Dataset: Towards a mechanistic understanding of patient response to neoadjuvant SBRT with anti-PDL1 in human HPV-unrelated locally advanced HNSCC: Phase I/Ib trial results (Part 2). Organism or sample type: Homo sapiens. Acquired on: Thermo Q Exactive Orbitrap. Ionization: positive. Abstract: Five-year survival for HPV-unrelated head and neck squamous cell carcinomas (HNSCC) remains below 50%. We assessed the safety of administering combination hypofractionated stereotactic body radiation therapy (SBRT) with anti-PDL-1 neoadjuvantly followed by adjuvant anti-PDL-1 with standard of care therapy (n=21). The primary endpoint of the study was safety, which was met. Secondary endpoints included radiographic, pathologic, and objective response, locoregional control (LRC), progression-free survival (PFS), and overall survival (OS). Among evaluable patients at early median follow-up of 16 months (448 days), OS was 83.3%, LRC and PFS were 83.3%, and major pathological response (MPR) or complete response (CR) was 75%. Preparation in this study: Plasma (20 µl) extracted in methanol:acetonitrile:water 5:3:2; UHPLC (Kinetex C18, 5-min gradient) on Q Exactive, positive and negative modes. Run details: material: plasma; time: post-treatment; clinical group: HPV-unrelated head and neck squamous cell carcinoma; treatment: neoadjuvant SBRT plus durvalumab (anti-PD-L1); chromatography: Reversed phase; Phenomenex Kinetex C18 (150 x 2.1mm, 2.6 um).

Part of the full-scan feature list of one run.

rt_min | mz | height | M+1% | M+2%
2.41 | 95.060 | 3.5e4 | - | -
2.41 | 69.045 | 3.2e4 | - | -
2.41 | 136.084 | 2.2e4 | - | -
2.41 | 643.368 | 2.0e4 | - | -
2.41 | 132.003 | 1.9e4 | - | -
2.41 | 166.097 | 1.7e4 | - | -
2.41 | 74.060 | 1.5e4 | - | -
2.41 | 144.922 | 1.2e4 | - | -
2.41 | 145.040 | 1.2e4 | - | -
2.41 | 125.071 | 1.1e4 | - | -
2.42 | 170.117 | 2.1e5 | 9 | -
2.42 | 153.091 | 1.5e5 | 8 | -
2.42 | 107.085 | 3.4e4 | - | -
2.42 | 135.080 | 1.1e5 | - | -
2.42 | 152.107 | 3.1e4 | - | -
2.42 | 312.252 | 1.6e4 | - | -
2.42 | 117.070 | 8.0e3 | - | -
2.43 | 144.933 | 1.5e4 | - | -
2.43 | 327.250 | 1.1e4 | - | -
2.44 | 488.320 | 1.5e4 | - | -
2.44 | 145.033 | 1.5e4 | - | -
2.44 | 145.128 | 1.3e4 | - | -
2.44 | 729.589 | 9.3e3 | - | -
2.45 | 375.321 | 6.6e4 | 23 | -
2.45 | 410.204 | 2.1e4 | - | -
2.45 | 493.276 | 1.2e4 | - | -
2.45 | 81.070 | 9.8e3 | - | -
2.45 | 306.240 | 7.4e3 | - | -
2.45 | 496.339 | 6.2e3 | - | -
2.46 | 188.128 | 2.6e5 | - | -
2.46 | 352.245 | 2.0e5 | 18 | -
2.46 | 155.107 | 9.8e4 | - | -
2.46 | 142.123 | 9.6e4 | - | -
2.46 | 125.096 | 7.2e4 | - | -
2.46 | 109.101 | 6.4e4 | - | -
2.46 | 173.117 | 5.2e4 | - | -
2.46 | 368.219 | 4.8e4 | 20 | -
2.46 | 194.115 | 3.8e4 | - | -
2.46 | 659.519 | 3.8e4 | 53 | -
2.46 | 307.274 | 3.8e4 | - | -
